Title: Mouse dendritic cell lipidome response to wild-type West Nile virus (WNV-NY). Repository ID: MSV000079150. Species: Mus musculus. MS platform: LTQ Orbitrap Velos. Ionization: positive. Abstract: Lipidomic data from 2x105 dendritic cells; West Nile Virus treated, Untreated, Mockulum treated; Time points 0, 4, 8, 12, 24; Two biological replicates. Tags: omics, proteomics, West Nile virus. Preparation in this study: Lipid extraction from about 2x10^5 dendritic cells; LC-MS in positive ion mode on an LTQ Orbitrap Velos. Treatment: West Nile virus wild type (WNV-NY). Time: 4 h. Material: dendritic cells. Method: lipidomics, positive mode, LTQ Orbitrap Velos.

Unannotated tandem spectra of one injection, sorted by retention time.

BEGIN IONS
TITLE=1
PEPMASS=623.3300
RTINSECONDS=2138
243.093 53
271.320 49
273.268 75
336.281 76
337.246 97
361.186 63
417.239 466
434.402 77
509.220 80
510.370 149
511.265 280
566.229 158
567.339 999
605.314 123
END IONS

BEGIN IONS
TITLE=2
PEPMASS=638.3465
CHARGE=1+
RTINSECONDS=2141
117.092 23
133.087 169
177.114 55
337.024 26
353.188 27
354.194 40
393.090 76
394.094 67
469.130 22
470.116 23
525.186 81
526.188 265
581.247 139
582.250 999
END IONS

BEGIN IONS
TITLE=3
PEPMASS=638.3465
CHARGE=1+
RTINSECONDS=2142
503.455 32
526.212 44
581.289 162
582.312 999
583.408 47
620.406 20
621.505 423
629.577 179
END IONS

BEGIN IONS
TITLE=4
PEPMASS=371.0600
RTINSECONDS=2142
116.969 129
159.016 32
195.038 999
268.952 74
311.000 104
329.010 131
353.047 41
371.057 64
END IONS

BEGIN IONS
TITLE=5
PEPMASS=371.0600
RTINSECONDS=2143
128.990 66
147.141 61
195.022 190
259.197 141
283.133 34
287.053 38
294.991 62
311.102 56
313.039 39
329.009 999
330.078 48
353.153 270
354.153 46
355.089 697
END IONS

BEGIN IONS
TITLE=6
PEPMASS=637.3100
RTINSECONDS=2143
133.087 25
353.191 30
393.090 61
525.185 207
581.248 999
637.307 320
END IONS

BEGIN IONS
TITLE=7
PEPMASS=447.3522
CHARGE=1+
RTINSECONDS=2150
85.102 185
99.137 167
141.149 480
283.288 52
289.200 604
307.100 245
387.258 82
389.302 84
403.243 68
411.349 99
418.372 56
429.352 416
430.909 999
438.844 174
END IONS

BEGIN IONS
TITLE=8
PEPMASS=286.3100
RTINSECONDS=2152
111.097 135
149.157 105
177.173 999
194.179 132
220.270 88
224.984 208
226.123 177
230.251 136
244.280 837
245.215 110
254.067 101
268.251 496
269.182 448
276.708 303
END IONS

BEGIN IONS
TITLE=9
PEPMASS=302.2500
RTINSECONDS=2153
176.941 126
220.278 137
241.289 668
243.187 114
256.228 101
256.987 125
258.275 186
259.195 118
260.049 198
267.260 120
268.186 146
274.174 292
284.184 653
285.139 999
END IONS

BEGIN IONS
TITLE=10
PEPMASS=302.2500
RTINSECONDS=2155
131.061 109
151.181 113
172.209 99
176.935 168
220.907 143
227.165 210
228.234 165
242.085 105
257.225 226
260.175 120
270.260 125
284.178 999
285.135 475
293.198 112
END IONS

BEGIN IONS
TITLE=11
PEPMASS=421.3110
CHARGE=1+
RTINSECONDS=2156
239.249 123
267.311 74
283.182 117
336.164 71
347.072 72
349.287 89
376.443 79
377.290 87
379.300 103
380.207 139
385.270 303
393.417 109
403.342 999
404.220 233
END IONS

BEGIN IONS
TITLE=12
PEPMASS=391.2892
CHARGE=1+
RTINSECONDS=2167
113.137 467
148.949 840
166.898 296
195.148 110
195.780 38
205.162 37
251.052 61
261.056 364
279.141 999
279.962 66
303.032 49
364.123 39
373.309 154
374.215 62
END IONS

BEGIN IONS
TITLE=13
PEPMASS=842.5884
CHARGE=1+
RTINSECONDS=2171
381.194 355
559.520 425
586.539 392
587.541 671
599.626 765
704.938 302
757.084 763
779.244 459
782.173 438
784.864 339
789.039 371
820.706 407
824.413 999
825.649 748
END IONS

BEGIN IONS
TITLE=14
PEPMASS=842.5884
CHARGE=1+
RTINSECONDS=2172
559.621 348
571.655 613
585.575 630
586.612 216
613.537 225
614.567 229
757.618 999
782.555 318
799.255 258
807.443 481
819.990 419
822.526 223
824.159 640
825.024 755
END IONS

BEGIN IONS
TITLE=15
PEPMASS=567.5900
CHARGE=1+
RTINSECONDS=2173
283.275 182
307.283 245
311.275 296
423.498 187
483.448 284
485.367 185
490.012 241
511.272 819
522.483 218
523.281 581
531.615 200
549.521 999
550.454 819
557.708 234
END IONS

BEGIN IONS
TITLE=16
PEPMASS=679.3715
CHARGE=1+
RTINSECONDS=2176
402.223 329
451.040 240
473.278 274
507.168 288
533.402 275
581.432 483
606.188 225
607.072 319
616.466 229
635.318 264
644.498 250
649.607 345
661.918 543
662.569 999
END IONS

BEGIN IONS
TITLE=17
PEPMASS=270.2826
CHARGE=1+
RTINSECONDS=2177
158.097 999
159.113 48
200.187 29
209.110 24
210.167 42
229.185 20
234.099 22
238.204 48
243.136 27
252.201 212
253.164 87
END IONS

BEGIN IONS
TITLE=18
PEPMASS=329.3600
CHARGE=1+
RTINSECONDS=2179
98.985 999
112.912 21
116.969 93
129.974 22
151.118 20
174.995 41
187.113 24
195.038 204
244.936 24
268.266 320
329.357 25
END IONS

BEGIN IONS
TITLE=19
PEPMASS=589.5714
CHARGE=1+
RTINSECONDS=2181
277.261 151
306.330 999
427.423 151
461.714 147
501.463 201
519.419 178
529.420 152
530.152 292
544.964 324
560.295 156
570.874 196
571.537 716
572.451 273
573.434 217
END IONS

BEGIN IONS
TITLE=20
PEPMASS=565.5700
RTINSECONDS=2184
215.252 58
271.332 128
281.307 122
282.213 528
284.260 399
327.311 51
335.132 72
452.985 66
458.916 52
504.885 55
507.388 55
509.264 999
547.503 274
548.552 285
END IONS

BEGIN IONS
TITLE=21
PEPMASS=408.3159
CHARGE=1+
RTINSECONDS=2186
125.039 44
174.050 32
245.144 32
282.279 76
284.039 33
323.223 35
323.984 86
337.176 37
348.308 165
363.205 999
373.250 44
390.330 285
391.298 105
400.094 58
END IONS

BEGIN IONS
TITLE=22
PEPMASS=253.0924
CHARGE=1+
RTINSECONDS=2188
109.138 114
141.084 102
165.092 92
175.023 253
176.988 222
192.981 574
195.074 340
197.090 254
207.137 166
211.004 724
217.111 89
221.195 129
235.088 999
235.824 92
END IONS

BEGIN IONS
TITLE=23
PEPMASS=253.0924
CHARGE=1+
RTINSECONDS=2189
95.102 103
147.090 88
150.945 225
168.983 84
175.007 145
176.959 216
193.068 345
195.058 173
207.155 186
211.045 667
217.232 109
225.166 114
235.228 999
236.097 110
END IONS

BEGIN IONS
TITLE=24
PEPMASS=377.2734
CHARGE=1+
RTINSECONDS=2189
97.868 179
127.084 175
149.025 999
151.137 199
169.857 190
209.797 207
262.086 195
317.263 192
321.031 635
END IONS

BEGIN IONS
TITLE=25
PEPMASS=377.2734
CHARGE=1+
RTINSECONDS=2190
149.063 427
195.228 158
219.151 106
233.085 385
247.192 766
261.220 999
275.216 152
289.163 94
293.130 232
321.094 183
327.330 121
332.360 104
359.379 632
360.186 148
END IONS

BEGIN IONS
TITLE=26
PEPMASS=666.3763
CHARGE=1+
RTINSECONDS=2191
215.145 33
223.054 37
243.177 23
271.208 84
279.117 98
335.181 106
433.159 43
453.128 63
509.190 412
565.254 177
621.316 999
END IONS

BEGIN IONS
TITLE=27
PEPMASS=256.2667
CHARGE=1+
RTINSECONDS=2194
145.077 137
147.048 125
168.096 150
169.212 113
172.989 333
187.083 126
195.071 137
199.195 145
206.129 118
207.108 172
213.075 120
228.241 548
238.225 999
239.121 628
END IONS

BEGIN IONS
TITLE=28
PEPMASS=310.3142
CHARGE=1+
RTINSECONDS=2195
128.117 48
149.160 95
165.200 49
184.119 68
191.224 50
198.155 121
205.242 49
223.221 36
226.158 36
247.295 127
265.250 42
275.244 644
292.263 207
293.282 999
END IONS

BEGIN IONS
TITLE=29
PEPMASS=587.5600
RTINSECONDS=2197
361.010 253
397.254 357
399.317 271
440.339 234
502.174 371
503.391 781
506.114 268
527.658 343
558.114 222
562.537 283
566.252 255
569.598 999
570.436 981
581.443 640
END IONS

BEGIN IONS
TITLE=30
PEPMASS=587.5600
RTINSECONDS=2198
247.271 184
307.172 106
401.168 117
468.308 171
503.164 246
524.435 140
527.308 132
529.326 120
531.480 144
543.269 103
550.292 136
558.466 135
569.616 999
570.479 333
END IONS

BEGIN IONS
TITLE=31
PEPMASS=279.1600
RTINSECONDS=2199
123.117 56
137.124 76
148.969 411
163.051 46
166.071 45
167.068 96
191.202 96
205.090 837
219.075 51
223.011 395
242.916 103
250.999 85
261.239 999
262.228 199
END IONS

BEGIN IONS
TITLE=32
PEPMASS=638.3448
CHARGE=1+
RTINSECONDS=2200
133.088 35
150.901 21
170.116 22
337.028 30
338.029 24
393.086 71
394.095 64
525.186 69
526.187 286
581.249 110
582.252 999
END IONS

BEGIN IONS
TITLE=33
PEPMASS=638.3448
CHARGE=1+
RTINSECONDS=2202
526.289 42
581.310 179
582.281 999
583.385 53
621.302 661
629.423 27
END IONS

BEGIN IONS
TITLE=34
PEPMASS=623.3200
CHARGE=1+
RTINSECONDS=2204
271.271 69
272.240 75
273.251 57
335.233 71
336.177 130
337.157 88
417.173 87
433.237 102
434.199 151
435.268 84
510.240 215
511.196 386
566.389 303
567.293 999
END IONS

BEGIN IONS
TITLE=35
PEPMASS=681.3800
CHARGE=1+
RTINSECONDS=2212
481.385 125
576.082 242
597.017 251
607.442 158
622.369 999
623.703 121
628.118 149
645.576 123
646.405 154
659.367 185
661.342 108
663.164 312
672.108 137
672.982 191
END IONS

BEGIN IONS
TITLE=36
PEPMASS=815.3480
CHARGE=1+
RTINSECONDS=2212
111.117 65
116.969 288
131.882 33
133.087 246
184.076 44
195.038 999
206.855 39
306.900 40
344.427 34
369.954 41
476.287 38
549.632 43
679.868 34
764.153 37
END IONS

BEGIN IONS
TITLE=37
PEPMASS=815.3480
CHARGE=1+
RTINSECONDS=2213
195.030 827
250.763 37
312.734 32
383.415 59
547.286 74
559.459 27
560.492 27
561.339 39
643.561 37
680.532 28
779.464 27
796.938 113
797.612 999
798.655 597
END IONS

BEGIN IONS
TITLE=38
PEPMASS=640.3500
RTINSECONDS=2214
384.311 62
387.208 53
388.379 56
433.177 78
434.196 104
555.986 47
581.261 49
583.194 115
584.274 316
595.727 88
619.277 41
622.468 297
623.479 999
629.603 44
END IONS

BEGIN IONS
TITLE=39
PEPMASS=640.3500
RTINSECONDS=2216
257.261 77
387.154 36
388.178 37
433.199 59
434.165 49
555.201 39
583.335 74
584.273 194
604.385 44
605.291 47
622.697 361
623.420 999
624.327 39
632.036 41
END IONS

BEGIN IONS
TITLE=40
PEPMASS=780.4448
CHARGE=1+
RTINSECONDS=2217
160.173 182
507.424 216
509.488 331
521.672 139
523.521 193
535.579 148
537.689 94
563.756 114
643.557 115
717.567 130
749.495 135
761.915 222
762.553 999
768.954 287
END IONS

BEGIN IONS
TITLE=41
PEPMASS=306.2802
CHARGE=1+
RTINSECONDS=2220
104.948 91
110.024 81
185.120 102
193.201 79
222.185 160
230.043 80
246.276 332
260.220 122
262.036 62
278.205 77
285.309 122
288.223 999
289.142 263
297.114 116
END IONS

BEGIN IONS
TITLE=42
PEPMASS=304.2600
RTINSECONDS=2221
152.102 177
165.134 249
174.000 81
192.934 83
215.219 211
219.119 289
244.148 123
257.211 158
264.814 190
268.334 197
286.332 999
287.138 456
294.907 214
296.245 192
END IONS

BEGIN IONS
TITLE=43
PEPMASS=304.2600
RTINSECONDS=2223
98.014 95
108.130 77
144.900 74
189.181 113
202.212 68
219.021 104
234.191 142
246.151 178
248.092 155
257.200 73
259.120 183
274.191 100
286.235 999
287.136 598
END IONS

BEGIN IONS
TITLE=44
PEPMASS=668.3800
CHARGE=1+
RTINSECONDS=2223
279.118 54
280.120 51
336.184 49
337.186 31
434.161 43
454.130 42
455.135 40
509.187 36
510.194 177
511.196 277
566.257 31
567.259 91
622.321 114
623.323 999
END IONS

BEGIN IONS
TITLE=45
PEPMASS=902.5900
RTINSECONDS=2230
309.186 95
364.656 227
529.297 145
600.501 55
602.542 77
603.717 999
756.709 141
769.529 71
817.582 97
823.071 64
830.014 97
884.626 150
885.755 529
886.574 70
END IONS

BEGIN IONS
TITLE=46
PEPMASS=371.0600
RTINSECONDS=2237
116.969 123
118.985 22
159.017 28
195.038 999
268.952 75
311.000 99
329.011 129
353.047 41
355.072 21
371.058 69
END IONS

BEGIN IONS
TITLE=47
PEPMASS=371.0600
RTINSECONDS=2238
129.098 62
133.025 32
147.177 61
177.180 30
195.086 205
241.246 49
259.180 211
283.126 26
295.091 103
311.028 81
327.257 25
328.999 999
353.161 306
355.023 619
END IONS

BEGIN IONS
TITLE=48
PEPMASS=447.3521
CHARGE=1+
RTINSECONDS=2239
85.075 83
141.181 999
149.179 88
167.044 65
289.257 835
307.248 531
343.356 57
349.326 77
363.048 54
387.196 103
405.446 89
429.420 315
431.053 872
438.139 139
END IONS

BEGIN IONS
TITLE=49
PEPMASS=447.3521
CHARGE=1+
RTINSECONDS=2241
99.137 122
141.150 717
149.039 55
289.158 999
289.911 50
307.325 337
343.236 54
387.440 86
402.387 54
427.062 48
429.357 320
430.337 146
431.193 482
439.144 75
END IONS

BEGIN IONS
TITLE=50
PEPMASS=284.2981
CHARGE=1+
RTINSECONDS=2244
102.125 260
125.028 95
130.089 115
139.089 98
157.090 80
158.149 532
163.120 141
184.185 73
200.225 75
227.226 65
242.247 120
249.197 302
249.995 69
267.211 999
END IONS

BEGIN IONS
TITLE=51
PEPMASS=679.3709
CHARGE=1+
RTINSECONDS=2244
203.172 122
257.087 129
345.245 50
421.883 146
423.274 92
574.598 76
594.026 256
621.070 110
643.751 176
647.335 72
661.396 598
662.421 999
669.518 268
670.666 307
END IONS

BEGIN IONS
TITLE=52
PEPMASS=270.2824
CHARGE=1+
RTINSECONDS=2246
158.096 999
166.078 23
184.082 34
198.187 25
224.064 32
228.026 39
238.193 66
252.132 112
253.169 121
END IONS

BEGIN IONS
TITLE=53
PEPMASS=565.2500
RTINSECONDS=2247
215.148 60
241.241 35
271.216 112
279.086 80
282.285 49
284.337 32
309.260 31
335.197 150
453.095 70
507.486 37
509.165 999
547.562 82
548.387 43
556.783 20
END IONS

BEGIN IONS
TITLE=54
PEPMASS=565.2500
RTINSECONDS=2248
215.217 41
243.188 36
271.253 140
279.175 36
282.275 65
335.257 153
453.162 102
508.206 25
509.240 999
510.273 21
547.467 87
548.345 62
END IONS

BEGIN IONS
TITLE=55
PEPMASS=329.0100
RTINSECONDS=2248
98.985 999
174.994 235
176.991 101
195.038 102
252.999 28
268.266 98
END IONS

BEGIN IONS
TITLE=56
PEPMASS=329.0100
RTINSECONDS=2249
174.975 83
176.905 48
250.936 455
252.929 999
253.919 33
268.338 117
283.163 22
311.183 112
312.136 21
321.184 28
END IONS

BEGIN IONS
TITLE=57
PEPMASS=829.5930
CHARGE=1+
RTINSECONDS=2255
219.121 999
544.831 259
572.613 358
573.562 788
574.530 349
579.533 317
586.554 225
711.013 345
745.043 268
794.522 197
799.292 335
808.055 260
811.509 511
812.941 441
END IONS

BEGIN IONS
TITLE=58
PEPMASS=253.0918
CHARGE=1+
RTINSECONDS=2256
175.009 252
176.920 209
179.145 114
183.042 123
191.050 117
193.016 479
194.975 371
197.219 217
207.115 205
211.070 363
221.089 153
225.085 290
235.136 999
235.998 165
END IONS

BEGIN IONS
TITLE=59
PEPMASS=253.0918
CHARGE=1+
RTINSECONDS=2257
85.069 71
89.050 100
151.106 267
165.062 126
174.955 288
177.043 284
193.032 540
194.936 477
197.134 254
211.108 642
217.165 235
221.251 129
235.245 999
244.231 87
END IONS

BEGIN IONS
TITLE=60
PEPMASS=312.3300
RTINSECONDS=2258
95.102 84
183.083 109
200.202 190
242.286 102
252.968 298
258.259 197
268.747 139
276.234 470
277.300 118
280.261 88
284.024 155
294.217 999
295.137 710
303.245 131
END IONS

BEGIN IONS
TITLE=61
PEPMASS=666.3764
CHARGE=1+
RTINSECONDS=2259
215.145 32
223.054 28
271.208 59
279.117 83
335.180 108
433.158 46
453.127 59
509.190 388
565.254 159
621.316 999
END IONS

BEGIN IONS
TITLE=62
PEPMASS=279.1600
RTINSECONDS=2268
148.993 324
155.115 57
167.090 154
187.125 75
195.174 62
205.097 999
221.154 55
223.072 133
233.216 110
237.165 63
243.253 123
247.155 50
261.181 942
262.251 220
END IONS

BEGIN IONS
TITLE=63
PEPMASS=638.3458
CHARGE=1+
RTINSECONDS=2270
133.087 24
165.032 34
169.938 27
337.026 41
338.034 33
353.191 177
354.195 218
393.089 82
394.097 51
525.181 65
526.184 299
581.235 109
582.245 999
582.326 130
END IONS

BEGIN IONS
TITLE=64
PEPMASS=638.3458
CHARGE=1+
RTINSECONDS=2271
354.372 21
526.286 63
581.366 192
582.313 999
583.327 92
620.423 44
621.419 231
END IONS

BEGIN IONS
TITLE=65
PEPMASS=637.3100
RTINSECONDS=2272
353.191 283
393.090 90
525.181 183
525.249 28
581.241 999
581.318 173
END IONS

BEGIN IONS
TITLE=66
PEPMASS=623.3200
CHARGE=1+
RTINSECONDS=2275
117.011 39
216.148 32
271.206 48
272.212 60
273.215 36
280.120 47
336.184 38
417.159 50
433.159 50
434.161 101
435.163 135
510.196 38
511.197 113
623.323 999
END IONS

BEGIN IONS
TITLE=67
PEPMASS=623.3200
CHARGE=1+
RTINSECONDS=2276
272.298 71
273.237 92
335.171 60
336.164 81
337.261 75
417.158 352
434.104 63
435.168 90
510.105 221
511.201 274
565.662 48
566.271 192
567.276 999
605.533 76
END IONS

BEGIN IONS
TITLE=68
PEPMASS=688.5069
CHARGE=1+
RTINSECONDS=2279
314.267 105
397.465 104
415.313 353
431.225 220
500.273 130
603.957 185
625.389 96
632.511 111
653.616 289
666.556 132
670.348 300
671.489 999
677.872 80
680.666 114
END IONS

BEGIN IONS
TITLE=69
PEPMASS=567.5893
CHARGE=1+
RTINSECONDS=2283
271.240 46
284.347 999
419.296 48
438.216 76
482.707 156
509.421 75
510.309 65
511.207 113
521.436 45
527.135 66
532.312 122
549.611 122
550.421 252
559.469 51
END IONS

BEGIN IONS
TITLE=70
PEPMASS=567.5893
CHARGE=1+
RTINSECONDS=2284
284.315 999
335.203 70
336.204 58
423.876 73
482.348 57
495.791 167
507.345 75
509.329 88
510.400 82
511.203 160
522.625 99
524.581 63
549.577 427
557.988 99
END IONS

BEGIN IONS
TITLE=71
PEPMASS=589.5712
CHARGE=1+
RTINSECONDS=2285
237.195 231
255.190 257
460.044 548
476.427 341
503.772 328
530.223 435
531.317 251
544.546 230
545.267 530
571.258 999
572.364 729
573.489 976
580.990 632
587.541 232
END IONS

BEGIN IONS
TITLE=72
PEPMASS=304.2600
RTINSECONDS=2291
149.182 450
183.178 338
203.048 266
214.223 486
230.128 328
242.288 250
243.149 180
245.266 244
258.249 732
263.107 138
268.241 686
276.185 288
286.206 883
287.137 999
END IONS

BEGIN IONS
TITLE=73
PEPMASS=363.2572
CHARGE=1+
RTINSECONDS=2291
133.088 124
139.001 143
149.025 999
164.877 86
251.127 425
287.974 98
313.291 143
315.665 91
319.973 88
END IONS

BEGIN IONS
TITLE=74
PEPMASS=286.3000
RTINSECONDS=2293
132.078 119
177.076 999
187.055 82
199.235 61
225.062 195
226.200 118
228.207 147
230.064 91
241.283 199
242.056 79
244.307 492
249.174 101
268.213 846
269.136 324
END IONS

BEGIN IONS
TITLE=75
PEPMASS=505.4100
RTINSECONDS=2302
400.152 78
411.806 85
447.226 154
460.357 59
469.008 59
473.534 82
478.768 60
485.185 75
487.489 583
488.394 999
489.411 97
490.371 59
496.778 331
499.497 169
END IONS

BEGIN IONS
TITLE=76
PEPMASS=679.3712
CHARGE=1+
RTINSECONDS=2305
184.155 168
196.065 216
284.222 149
486.745 148
549.947 167
553.232 158
582.931 270
591.536 155
594.915 176
597.597 171
643.329 219
649.278 165
661.493 999
662.541 605
END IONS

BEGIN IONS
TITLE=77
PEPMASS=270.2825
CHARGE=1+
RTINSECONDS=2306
144.157 28
158.148 999
188.105 26
206.200 21
210.238 32
211.148 28
216.234 21
234.250 44
238.279 38
252.187 101
253.282 85
END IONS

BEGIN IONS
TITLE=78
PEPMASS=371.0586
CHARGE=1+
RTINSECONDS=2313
111.083 45
129.044 89
147.067 54
161.098 58
195.034 183
241.165 60
259.171 270
295.042 92
311.120 64
313.029 53
329.028 999
353.144 236
354.327 74
355.080 707
END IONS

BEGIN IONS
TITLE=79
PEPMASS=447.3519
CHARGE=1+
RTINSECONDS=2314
99.129 199
141.158 931
148.957 115
277.177 80
289.167 999
307.257 315
332.037 80
363.034 80
387.279 156
402.094 79
403.146 103
418.262 104
429.298 336
430.994 869
END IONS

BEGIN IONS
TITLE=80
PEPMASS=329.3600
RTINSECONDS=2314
98.985 999
174.994 206
176.991 99
195.038 234
244.934 27
253.001 29
268.266 245
268.953 41
275.757 26
END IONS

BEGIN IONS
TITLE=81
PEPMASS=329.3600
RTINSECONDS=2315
175.009 76
177.090 52
187.138 31
250.929 321
252.040 33
252.960 999
254.037 60
255.221 47
268.290 193
269.264 61
301.359 37
311.113 207
312.000 38
321.087 35
END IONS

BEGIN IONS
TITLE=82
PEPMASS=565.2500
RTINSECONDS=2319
179.115 31
215.114 37
241.258 27
271.319 134
282.352 76
284.353 39
335.279 133
453.250 107
505.490 40
509.241 999
529.188 28
547.253 182
548.370 112
556.653 23
END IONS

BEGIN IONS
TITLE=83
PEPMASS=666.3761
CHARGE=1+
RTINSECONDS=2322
215.145 33
223.054 30
271.208 72
279.117 88
335.181 116
433.158 48
453.128 68
509.190 433
565.254 168
621.317 999
END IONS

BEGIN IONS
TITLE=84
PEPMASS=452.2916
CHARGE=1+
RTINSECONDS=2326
97.887 46
121.150 55
124.947 50
159.082 91
166.164 50
182.082 55
184.209 44
223.054 999
241.065 254
345.318 45
368.887 83
397.065 280
410.250 46
428.846 46
END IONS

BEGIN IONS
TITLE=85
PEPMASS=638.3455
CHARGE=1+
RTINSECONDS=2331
223.026 25
268.070 22
337.026 46
353.191 89
354.195 108
393.090 132
394.092 95
445.318 23
525.186 82
526.188 293
581.245 132
582.249 999
582.332 48
618.930 28
END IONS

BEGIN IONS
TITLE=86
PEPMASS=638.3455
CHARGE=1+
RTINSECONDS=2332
353.139 21
526.234 36
581.292 192
582.252 999
583.280 75
620.442 44
621.327 249
END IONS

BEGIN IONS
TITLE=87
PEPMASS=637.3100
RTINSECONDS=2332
353.191 101
393.090 69
525.184 217
581.246 999
581.335 36
637.303 538
END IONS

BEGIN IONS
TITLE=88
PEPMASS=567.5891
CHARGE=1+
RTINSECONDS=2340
284.236 999
284.894 53
336.230 32
482.214 27
483.054 27
507.418 95
509.460 33
511.160 35
523.296 26
532.362 56
537.177 31
549.491 148
550.538 91
551.523 84
END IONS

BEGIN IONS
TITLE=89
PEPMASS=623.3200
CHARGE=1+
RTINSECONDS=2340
147.119 37
224.058 31
271.207 44
272.212 70
273.214 41
280.123 33
336.183 38
433.159 64
434.161 133
435.164 98
510.195 36
511.197 85
567.253 32
623.323 999
END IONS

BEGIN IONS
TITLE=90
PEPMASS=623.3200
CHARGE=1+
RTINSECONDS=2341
241.176 41
242.159 48
336.270 91
337.176 85
361.097 44
417.197 290
434.231 43
435.193 80
510.189 126
511.220 315
565.435 43
566.328 179
567.247 999
623.329 361
END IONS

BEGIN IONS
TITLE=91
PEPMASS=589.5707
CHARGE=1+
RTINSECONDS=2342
299.889 152
306.293 480
324.098 184
327.399 143
456.398 133
460.083 273
492.208 180
529.281 360
531.481 147
544.512 121
554.590 168
571.504 999
572.445 455
573.383 361
END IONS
